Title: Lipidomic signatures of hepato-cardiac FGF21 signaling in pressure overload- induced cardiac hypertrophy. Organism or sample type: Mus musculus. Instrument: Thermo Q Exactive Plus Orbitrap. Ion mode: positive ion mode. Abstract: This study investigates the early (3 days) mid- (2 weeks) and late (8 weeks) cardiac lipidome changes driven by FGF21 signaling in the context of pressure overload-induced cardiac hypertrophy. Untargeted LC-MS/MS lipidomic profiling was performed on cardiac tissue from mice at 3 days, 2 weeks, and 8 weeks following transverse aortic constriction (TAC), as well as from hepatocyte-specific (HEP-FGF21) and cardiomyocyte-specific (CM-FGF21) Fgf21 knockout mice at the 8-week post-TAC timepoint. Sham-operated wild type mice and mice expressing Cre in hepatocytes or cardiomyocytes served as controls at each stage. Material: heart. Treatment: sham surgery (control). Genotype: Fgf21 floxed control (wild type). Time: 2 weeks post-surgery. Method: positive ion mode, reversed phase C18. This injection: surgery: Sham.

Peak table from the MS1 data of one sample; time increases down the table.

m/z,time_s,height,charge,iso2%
820.5845,694,8.9e5,1,-
865.6508,694,8.7e5,1,7
798.0884,694,1.1e5,-,-
786.5854,695,2.3e5,1,-
876.6474,697,2.2e5,-,-
195.1224,697,1.6e5,-,-
768.5767,697,1.6e5,1,-
184.0731,698,1.2e6,-,-
914.6627,698,9.8e4,-,-
833.6500,699,7.3e5,1,-
750.5412,699,6.4e5,1,-
761.5894,699,2.9e5,-,-
758.6060,699,2.9e5,-,-
829.6793,699,1.1e5,1,-
815.6597,700,1.4e5,1,-
1490.1504,700,1.3e5,1,62
877.6495,700,1.0e5,-,-
660.5559,701,9.9e5,1,9
848.6746,701,3.1e5,-,-
587.5389,701,1.3e5,-,-
573.0681,701,1.0e5,-,-
688.5873,701,7.4e4,-,-
184.0731,702,1.5e6,-,-
212.2119,702,2.3e5,-,-
754.5749,702,1.9e6,1,13
1456.1068,702,1.6e5,1,46
478.2920,702,1.0e5,-,-
677.4649,702,8.5e4,-,-
460.2814,702,7.7e4,-,-
742.6115,703,3.4e5,1,-
905.6927,703,9.9e4,-,-
184.0730,704,1.8e6,-,-
850.6308,704,1.0e6,1,16
858.5953,704,1.6e5,2,-
809.6397,704,1.1e5,-,-
872.5671,704,8.0e4,-,-
856.6402,705,9.3e4,-,-
817.0749,705,8.4e4,-,-
572.3991,706,1.6e5,3,-
180.1380,706,1.4e5,-,-
352.3049,706,7.4e4,-,-
758.5696,706,1.4e6,1,-
786.6416,706,1.3e6,1,-
858.0935,706,1.5e5,1,-
185.0764,706,1.1e5,-,-
1194.4121,706,8.5e4,-,-
808.0894,706,8.1e4,-,-
1202.9192,706,7.9e4,2,-
832.6519,707,4.3e5,-,-
799.6054,707,1.5e5,-,-
1211.3799,707,1.0e5,2,-
807.6322,708,8.2e5,1,-
811.0965,708,2.5e5,1,-
809.1149,708,1.0e5,-,-
735.6085,708,9.5e4,-,-
849.6779,708,8.5e4,-,-
790.5731,709,1.6e6,1,15
826.6304,709,7.7e5,1,-
197.2778,709,1.7e5,-,-
1204.3989,709,1.3e5,2,-
602.5864,709,8.0e4,-,-
197.2756,709,7.3e4,-,-
800.1043,710,1.3e5,-,-
1203.9223,710,7.9e4,-,-
808.5709,711,8.3e4,-,-
806.6019,711,7.7e4,-,-
809.6177,711,7.4e4,-,-
550.6277,712,2.8e5,1,-
921.7247,712,1.6e5,-,-
891.5374,712,1.0e5,-,-
846.6513,713,2.5e5,-,-
676.5517,713,1.4e5,1,-
817.5751,713,8.0e4,1,-
878.5856,715,2.0e5,-,-
802.5694,715,1.2e5,-,-
813.6032,715,9.8e4,-,-
734.6059,716,2.1e5,-,-
548.5397,716,1.1e6,1,7
686.5716,716,6.3e5,1,12
826.5712,716,5.0e5,1,-
812.5551,716,9.8e4,1,-
922.7301,716,8.7e4,-,-
566.5503,717,1.8e6,1,7
812.6007,717,5.9e5,-,-
770.5703,718,3.8e5,1,-
653.6556,718,1.8e5,1,-
195.1225,718,1.5e5,-,-
667.6706,718,1.4e5,-,-
752.1769,718,1.3e5,3,-
588.5320,719,2.2e5,1,-
823.5913,719,1.1e5,-,-
624.6033,719,9.0e4,-,-
818.5648,719,2.3e5,1,-
610.5879,719,9.8e4,1,-
868.5570,719,9.6e4,-,-
164.1433,720,4.1e5,-,-
846.5995,720,1.9e5,1,-
714.6022,720,8.7e4,-,-
879.5882,721,9.3e4,-,-
842.5665,722,3.7e5,1,-
564.3839,722,8.0e4,-,-
564.1331,722,7.6e4,2,-
751.8433,723,1.0e5,1,-
864.5489,724,7.3e4,-,-
895.5757,725,2.3e5,-,-
896.6845,726,8.9e4,1,-
313.2732,727,2.4e5,-,-
861.6174,727,1.3e5,-,-
896.5794,727,1.2e5,-,-
841.6411,727,8.5e4,-,-
610.5410,728,1.8e6,1,8
615.4961,728,1.1e6,1,8
631.4699,728,2.4e5,1,-
638.5720,728,1.7e5,-,-
337.2730,728,1.5e5,-,-
652.5878,728,7.9e4,-,-
173.2011,730,1.5e5,-,-
195.1225,730,1.5e5,-,-
575.5035,730,1.2e5,1,-
302.1957,730,9.0e4,-,-
864.6272,730,8.7e4,-,-
185.9832,730,8.2e4,-,-
860.6137,731,2.2e5,-,-
886.6297,732,9.6e4,1,-
195.1226,733,1.5e5,-,-
730.5755,734,1.3e6,1,11
872.6851,735,2.9e5,1,19
890.6632,735,7.8e4,-,-
742.5364,736,3.3e5,1,-
764.5207,736,8.9e4,1,-
864.6475,737,1.2e6,1,16
804.5907,737,3.5e5,1,15
852.5877,737,1.0e5,1,-
836.6140,738,1.1e6,1,-
680.5828,739,7.3e4,-,-
822.6006,740,1.0e5,-,-
823.6063,740,9.0e4,-,-
921.5920,740,8.5e4,1,-
195.1226,742,1.5e5,-,-
778.5759,744,1.5e6,1,11
800.5570,745,2.1e5,1,-
641.5121,747,1.7e6,1,9
657.4858,747,4.1e5,1,-
339.2890,747,1.4e5,-,-
619.5299,747,1.0e5,1,-
793.5942,747,9.6e4,-,-
756.6356,748,4.2e5,1,11
664.5877,748,3.3e5,1,-
678.6035,748,1.9e5,1,-
601.5194,748,1.2e5,1,-
1233.0716,748,7.9e4,1,-
720.6504,749,1.3e5,1,-
738.6245,749,1.1e5,1,-
614.5487,750,1.3e6,1,8
679.6716,750,5.5e5,1,10
693.6873,750,4.5e5,1,-
778.6168,750,3.7e5,1,14
795.6355,750,3.1e5,1,14
651.6401,750,1.8e5,1,-
630.5224,750,1.0e5,-,-
665.6556,750,9.3e4,-,-
650.6198,751,8.9e5,1,9
636.6040,751,6.7e5,1,12
195.1226,751,1.6e5,-,-
763.6604,751,1.3e5,-,-
754.5753,752,7.5e5,1,11
618.5821,752,1.0e5,1,-
284.2063,753,7.8e4,-,-
761.6539,754,9.9e5,1,-
808.5860,754,4.6e5,1,-
783.6362,755,1.2e5,1,-
162.0759,756,1.7e5,-,-
352.2325,756,1.1e5,-,-
716.5594,756,1.0e5,1,-
833.6741,757,1.5e5,1,-
605.5508,757,1.8e5,-,-
195.1225,757,1.5e5,-,-
388.2114,757,7.7e4,-,-
768.5521,758,1.6e6,1,10
790.5341,758,3.6e5,1,-
847.6900,758,1.1e5,-,-
660.5568,759,1.9e5,1,-
214.2275,759,1.4e5,-,-
1492.1308,759,1.0e5,1,-
872.6536,760,7.6e4,-,-
606.5542,760,7.4e4,-,-
846.6371,761,1.8e5,-,-
665.5119,761,8.5e4,-,-
195.1226,763,1.4e5,-,-
334.2216,763,1.0e5,-,-
847.6408,763,1.1e5,-,-
774.5913,766,1.2e5,-,-
1359.8495,768,2.0e5,1,-
195.1227,768,1.3e5,-,-
700.5641,768,1.1e5,-,-
211.1934,769,1.5e5,-,-
473.2645,769,1.5e5,-,-
767.5789,769,1.3e5,-,-
1337.8680,770,1.1e5,1,-
225.2090,771,1.9e5,-,-
